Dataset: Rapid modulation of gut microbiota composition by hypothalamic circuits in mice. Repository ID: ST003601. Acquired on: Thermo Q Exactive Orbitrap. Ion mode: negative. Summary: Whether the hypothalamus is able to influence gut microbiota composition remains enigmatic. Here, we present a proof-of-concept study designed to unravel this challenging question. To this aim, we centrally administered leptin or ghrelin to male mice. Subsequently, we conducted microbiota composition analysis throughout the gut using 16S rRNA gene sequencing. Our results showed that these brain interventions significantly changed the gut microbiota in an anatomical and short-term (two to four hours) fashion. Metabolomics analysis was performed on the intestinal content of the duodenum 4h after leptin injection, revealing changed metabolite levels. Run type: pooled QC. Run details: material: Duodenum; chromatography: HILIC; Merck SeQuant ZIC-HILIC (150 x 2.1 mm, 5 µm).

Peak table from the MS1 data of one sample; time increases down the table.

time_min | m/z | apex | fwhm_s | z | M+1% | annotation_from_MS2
1.89 | 178.8813 | 1.3e6 | 13 | - | - |
1.89 | 267.0273 | 1.1e6 | 13 | - | - |
1.89 | 264.0834 | 9.3e5 | 10 | - | - |
1.89 | 80.9753 | 7.9e5 | 26 | - | - |
1.89 | 482.2941 | 5.9e5 | 13 | 1 | 28 |
1.94 | 117.0206 | 1.9e8 | 10 | 1 | 5 |
1.94 | 180.8798 | 5.8e5 | 19 | - | - |
2.05 | 241.0126 | 1.1e8 | 10 | 1 | 8 |
2.05 | 173.0101 | 4.9e7 | 10 | 1 | 7 |
2.05 | 219.0152 | 3.0e7 | 10 | 1 | 7 |
2.05 | 142.9998 | 2.6e7 | 10 | 1 | 6 |
2.05 | 205.0360 | 2.2e7 | 10 | 1 | 7 |
2.05 | 268.0309 | 1.6e7 | 16 | 1 | 8 |
2.05 | 379.0521 | 1.1e7 | 10 | - | - |
2.05 | 208.9865 | 7.0e6 | 13 | 1 | 6 |
2.05 | 112.9893 | 4.7e6 | 10 | - | - |
2.05 | 129.0207 | 4.6e6 | 10 | 1 | 5 |
2.05 | 99.0097 | 4.5e6 | 13 | 1 | 4 |
2.05 | 145.0154 | 4.0e6 | 10 | - | - |
2.05 | 236.0052 | 2.6e6 | 16 | 1 | 7 |
2.05 | 264.0181 | 2.4e6 | 13 | - | - |
2.05 | 319.0283 | 2.2e6 | 13 | 1 | 10 |
2.05 | 323.0621 | 2.1e6 | 13 | 1 | 12 |
2.05 | 111.0101 | 1.9e6 | 13 | - | - |
2.05 | 85.0300 | 1.0e6 | 13 | - | - |
2.05 | 75.0090 | 6.8e5 | 10 | - | - |
2.05 | 175.0257 | 6.6e5 | 19 | - | - |
2.05 | 124.9894 | 6.1e5 | 10 | - | - |
2.10 | 91.0044 | 7.9e7 | 33 | 1 | 2 |
2.10 | 251.0410 | 1.5e7 | 10 | 1 | 9 |
2.10 | 295.0671 | 1.1e7 | 13 | 1 | 10 |
2.10 | 263.0406 | 6.5e6 | 13 | 1 | 10 |
2.10 | 128.0366 | 1.5e6 | 32 | - | - |
2.10 | 332.9786 | 1.4e6 | 13 | - | - |
2.10 | 116.0366 | 1.2e6 | 13 | - | - |
2.10 | 334.9755 | 9.6e5 | 13 | - | - |
2.10 | 290.0517 | 5.9e5 | 13 | - | - |
2.16 | 68.9958 | 8.9e5 | 26 | - | - |
2.21 | 161.0466 | 2.1e6 | 13 | - | - | C6H9O5-
2.38 | 115.0050 | 3.7e7 | 13 | 1 | 4 |
2.38 | 231.0149 | 9.8e6 | 10 | - | - |
2.38 | 160.0627 | 5.6e6 | 10 | 1 | 5 |
2.38 | 71.0139 | 2.8e6 | 13 | - | - |
2.38 | 161.0103 | 1.2e6 | 13 | - | - |
2.38 | 68.9958 | 9.3e5 | 13 | - | - |
2.38 | 273.0378 | 9.2e5 | 13 | - | - |
2.38 | 429.2130 | 9.0e5 | 16 | 1 | 22 |
2.38 | 132.8691 | 8.4e5 | 55 | - | - |
2.38 | 150.9815 | 7.2e5 | 13 | - | - |
2.38 | 87.0093 | 5.9e5 | 10 | - | - |
2.43 | 196.9769 | 1.1e7 | 13 | 1 | 4 |
2.43 | 387.2025 | 1.4e6 | 13 | 1 | 20 |
2.43 | 179.0359 | 7.1e5 | 10 | - | - |
2.54 | 343.1626 | 1.3e6 | 13 | 1 | 16 |
2.54 | 415.1974 | 1.2e6 | 16 | 1 | 20 |
2.54 | 406.1580 | 1.0e6 | 13 | - | - |
2.59 | 61.9883 | 8.3e6 | 29 | - | - |
2.59 | 87.0094 | 3.6e6 | 13 | 1 | 4 |
2.59 | 126.9372 | 3.3e6 | 16 | - | - |
2.59 | 128.9343 | 2.1e6 | 16 | 1 | 3 |
2.59 | 80.9753 | 2.1e6 | 16 | - | - |
2.59 | 226.9969 | 2.0e6 | 42 | 1 | 7 |
2.59 | 510.2525 | 1.4e6 | 16 | 1 | 32 |
2.59 | 86.0001 | 1.3e6 | 62 | - | - |
2.59 | 319.0970 | 1.3e6 | 10 | - | - |
2.59 | 197.0230 | 8.8e5 | 13 | - | - |
2.59 | 133.0155 | 8.5e5 | 29 | 1 | 5 |
2.59 | 392.1385 | 6.6e5 | 16 | 1 | 16 |
2.59 | 169.0517 | 6.2e5 | 56 | - | - |
2.59 | 393.0651 | 6.2e5 | 13 | 1 | 21 |
2.65 | 496.2736 | 1.3e7 | 16 | 1 | 27 |
2.65 | 273.0073 | 8.7e6 | 13 | 1 | 11 |
2.65 | 82.9546 | 2.4e6 | 10 | - | - |
2.65 | 187.0732 | 2.0e6 | 13 | - | - |
2.65 | 242.9969 | 1.6e6 | 13 | - | - |
2.65 | 494.2577 | 9.0e5 | 16 | 1 | 31 |
2.65 | 364.1801 | 8.4e5 | 13 | 1 | 13 |
2.65 | 84.9517 | 8.2e5 | 10 | - | - |
2.65 | 223.0498 | 7.1e5 | 10 | - | - |
2.76 | 464.3016 | 2.0e6 | 13 | 1 | 30 |
2.81 | 128.0367 | 1.7e7 | 16 | 1 | 5 |
2.81 | 182.0467 | 2.0e6 | 16 | 1 | 8 |
2.92 | 160.0449 | 1.3e7 | 16 | 1 | 5 |
2.92 | 481.2077 | 2.3e6 | 13 | 1 | 25 |
2.92 | 164.0520 | 1.0e6 | 13 | - | - |
2.92 | 119.0362 | 7.8e5 | 13 | - | - |
2.92 | 245.0125 | 7.0e5 | 13 | - | - |
2.97 | 110.9771 | 2.4e7 | 13 | 1 | 1 |
3.03 | 126.9063 | 2.4e7 | 13 | - | - |
3.03 | 206.0465 | 1.1e7 | 13 | 1 | 11 |
3.03 | 242.0228 | 2.1e6 | 13 | 1 | 11 |
3.03 | 269.0412 | 1.2e6 | 13 | 1 | 9 |
3.03 | 231.0989 | 6.8e5 | 16 | - | - |
3.08 | 512.2690 | 3.9e7 | 26 | 1 | 29 | C26H42NO7S-
3.14 | 91.0044 | 7.8e7 | 13 | - | - |
3.14 | 89.0249 | 6.1e6 | 17 | - | - |
3.14 | 196.9767 | 9.8e5 | 17 | - | - |
3.19 | 68.9958 | 9.9e5 | 39 | - | - |
3.25 | 61.9882 | 9.8e6 | 10 | - | - |
3.25 | 133.0153 | 6.2e5 | 10 | - | - |
3.30 | 496.2736 | 1.3e7 | 13 | 1 | 28 |
3.30 | 245.9843 | 5.0e6 | 10 | - | - |
3.30 | 80.9753 | 4.8e6 | 13 | - | - |
3.30 | 126.9372 | 3.1e6 | 16 | 1 | 2 |
3.30 | 103.0047 | 2.5e6 | 13 | 1 | 3 |
3.30 | 510.2527 | 1.9e6 | 13 | 1 | 30 |
3.30 | 82.9723 | 1.8e6 | 13 | - | - |
3.30 | 218.9658 | 1.6e6 | 10 | - | - |
3.30 | 498.2531 | 1.6e6 | 13 | 1 | 29 |
3.30 | 115.0049 | 7.4e5 | 16 | - | - |
3.30 | 241.0123 | 6.5e5 | 16 | - | - |
3.30 | 275.0229 | 6.4e5 | 13 | - | - |
3.36 | 61.9883 | 1.8e7 | 20 | - | - |
3.36 | 189.0414 | 5.5e6 | 13 | 1 | 7 |
3.36 | 226.9969 | 2.5e6 | 16 | 1 | 7 |
3.36 | 381.1014 | 2.2e6 | 13 | 1 | 20 |
3.36 | 194.0466 | 1.6e6 | 13 | - | - | C9H9NO4 [M-H]-
3.36 | 199.0731 | 1.6e6 | 13 | 1 | 8 |
3.36 | 365.0703 | 1.3e6 | 13 | 1 | 18 |
3.36 | 119.0362 | 1.1e6 | 16 | - | - |
3.36 | 375.1663 | 7.3e5 | 13 | 1 | 18 |
3.41 | 86.0001 | 1.4e6 | 42 | - | - |
3.47 | 188.0573 | 2.1e7 | 16 | 1 | 8 |
3.47 | 80.9752 | 1.2e6 | 46 | - | - |
3.52 | 146.0470 | 5.7e6 | 16 | 1 | 5 |
3.52 | 195.0517 | 2.6e6 | 20 | 1 | 5 |
3.52 | 185.0230 | 1.9e6 | 33 | 1 | 6 |
3.57 | 91.0043 | 8.1e7 | 46 | 1 | 0 |
3.57 | 92.0077 | 1.9e6 | 78 | - | - |
3.57 | 212.0418 | 1.5e6 | 16 | 1 | 5 |
3.57 | 209.0421 | 1.1e6 | 16 | - | - |
3.57 | 149.0466 | 8.8e5 | 23 | 1 | 4 |
3.57 | 254.0153 | 7.2e5 | 23 | 1 | 6 |
3.63 | 351.0692 | 1.2e6 | 16 | 1 | 13 |
3.68 | 146.0293 | 3.1e6 | 16 | - | - |
3.74 | 91.0044 | 7.9e7 | 13 | - | - |
3.74 | 128.0366 | 1.6e6 | 29 | - | - |
3.74 | 132.8691 | 1.1e6 | 29 | - | - |
3.74 | 68.9958 | 9.6e5 | 68 | - | - |
3.74 | 134.8662 | 6.6e5 | 62 | - | - |
3.90 | 498.2899 | 3.3e7 | 39 | 1 | 28 |
4.01 | 91.0043 | 7.8e7 | 29 | - | - |
4.06 | 512.2688 | 2.1e7 | 19 | 1 | 29 | C26H42NO7S-
4.22 | 86.0001 | 1.2e6 | 19 | - | - |
4.33 | 217.0835 | 1.7e6 | 16 | 1 | 8 |
4.33 | 80.9753 | 9.3e5 | 49 | - | - |
4.33 | 259.0934 | 8.4e5 | 16 | 1 | 13 |
4.39 | 149.9956 | 5.4e6 | 45 | - | - |
4.39 | 89.0251 | 4.1e6 | 75 | - | - |
4.39 | 312.0950 | 1.9e6 | 16 | 1 | 10 |
4.39 | 302.0662 | 9.4e5 | 13 | - | - |
4.44 | 61.9883 | 4.3e6 | 26 | - | - |
4.44 | 254.9817 | 3.2e6 | 19 | 1 | 6 |
4.44 | 128.0366 | 1.5e6 | 52 | - | - |
4.44 | 86.0001 | 1.4e6 | 26 | - | - |
4.49 | 174.0417 | 2.9e6 | 16 | 1 | 7 |
4.49 | 279.9954 | 6.9e5 | 16 | 1 | 9 |
4.55 | 135.0326 | 7.0e7 | 16 | 1 | 5 |
4.55 | 171.0090 | 2.7e6 | 16 | 1 | 6 |
4.55 | 181.0377 | 1.7e6 | 16 | 1 | 6 |
4.55 | 136.0294 | 9.7e5 | 16 | - | - |
4.65 | 245.9842 | 7.2e5 | 45 | - | - |
4.71 | 91.0044 | 8.1e7 | 78 | 1 | 2 |
4.71 | 149.9956 | 5.5e6 | 137 | - | - |
4.71 | 185.0230 | 5.2e6 | 29 | 1 | 5 |
4.71 | 61.9883 | 4.9e6 | 16 | - | - |
4.71 | 212.0418 | 1.1e6 | 26 | 1 | 7 |
4.71 | 149.0465 | 8.4e5 | 36 | 1 | 6 |
4.76 | 134.0485 | 6.6e5 | 16 | 1 | 7 |
4.76 | 250.0681 | 6.1e5 | 20 | 1 | 8 |
4.82 | 187.0733 | 4.1e6 | 20 | 1 | 7 |
4.87 | 147.0311 | 1.9e6 | 55 | - | - |
4.93 | 61.9883 | 5.4e6 | 16 | - | - |
4.93 | 226.9969 | 4.5e6 | 23 | 1 | 6 |
4.93 | 195.0517 | 1.8e6 | 33 | 1 | 7 |
4.93 | 254.0154 | 1.6e6 | 29 | 1 | 7 |
4.93 | 128.0367 | 1.5e6 | 26 | - | - |
4.93 | 134.8663 | 5.7e5 | 29 | - | - |
4.98 | 129.0207 | 1.1e6 | 23 | 1 | 6 |
5.04 | 279.0389 | 8.0e6 | 16 | 1 | 9 |
5.04 | 173.0101 | 4.3e6 | 23 | 1 | 7 |
5.04 | 132.8691 | 1.0e6 | 33 | - | - |
5.09 | 289.0677 | 7.6e6 | 13 | 1 | 9 |
5.09 | 306.0579 | 5.3e6 | 16 | 1 | 11 |
5.09 | 243.0623 | 4.8e6 | 13 | 1 | 9 |
5.09 | 395.0959 | 6.4e5 | 13 | - | - |
5.15 | 151.0273 | 3.8e7 | 13 | 1 | 5 |
5.15 | 758.3572 | 1.3e6 | 16 | 1 | 42 |
5.15 | 214.0224 | 1.1e6 | 16 | 1 | 7 |
5.15 | 152.0243 | 5.8e5 | 13 | - | - |
5.20 | 91.0044 | 7.7e7 | 16 | - | - |
5.20 | 666.3186 | 1.9e6 | 16 | 1 | 38 |
5.26 | 173.0577 | 7.7e5 | 16 | - | - |
5.37 | 61.9882 | 1.3e6 | 26 | - | - |
5.42 | 132.9931 | 7.8e5 | 111 | - | - |
5.53 | 91.0043 | 7.7e7 | 10 | 1 | 2 |
5.58 | 514.2850 | 8.0e7 | 33 | 1 | 30 |
5.69 | 128.0366 | 1.5e6 | 32 | - | - |
5.74 | 61.9883 | 1.5e6 | 13 | - | - |
5.80 | 500.2681 | 6.9e5 | 16 | 1 | 28 |
